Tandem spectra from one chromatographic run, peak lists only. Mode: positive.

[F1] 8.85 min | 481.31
dominant, above 25% of base peak | 252.01 301.68 313.85 322.81 391.80 418.65 441.90 473.68 477.31 481.31

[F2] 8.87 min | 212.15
dominant, above 25% of base peak | 157.94 162.99 166.95 175.95 176.91 178.46 184.96 194.91 195.13 200.95

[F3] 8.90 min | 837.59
dominant, above 25% of base peak | 837.59
intermediate, 5-25% | 173.13 526.82 577.48 590.99 600.72 604.27 610.78 657.12 725.50

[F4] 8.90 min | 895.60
dominant, above 25% of base peak | 596.77 656.79 689.85 715.61 796.60 802.69 852.72 892.05 895.61
intermediate, 5-25% | 787.71

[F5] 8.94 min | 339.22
dominant, above 25% of base peak | 133.03 233.11 267.11 271.98 278.18 306.05 313.87 315.17 321.71 339.22

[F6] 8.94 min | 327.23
dominant, above 25% of base peak | 261.85 266.25 314.39 327.23
intermediate, 5-25% | 133.10 261.90 263.90 289.21 305.07 312.16

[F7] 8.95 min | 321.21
dominant, above 25% of base peak | 171.14 196.91 223.93 226.03 240.85 263.91 275.89 306.57 310.90 321.21

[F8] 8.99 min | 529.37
dominant, above 25% of base peak | 451.14 474.84 527.32 529.37
intermediate, 5-25% | 303.17 333.85 402.80 428.30 437.20 451.31

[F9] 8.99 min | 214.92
dominant, above 25% of base peak | 154.97 156.94 164.93 184.08 200.95 203.15 210.43 213.13 214.92 215.13

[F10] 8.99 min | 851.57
dominant, above 25% of base peak | 194.98 232.13 344.82 495.74 509.25 556.76 579.20 611.35 667.42 851.57

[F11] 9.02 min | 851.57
dominant, above 25% of base peak | 122.81 236.12 431.15 609.71 649.91 652.72 675.47 714.96 737.17 851.57

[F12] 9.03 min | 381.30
dominant, above 25% of base peak | 177.17 207.98 316.87 320.80 330.75 332.22 360.21 360.39 379.28 381.30

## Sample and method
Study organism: Montastraea annularis
Acquired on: maXis
Method: maXis
Project: M annularis microbial community isolates
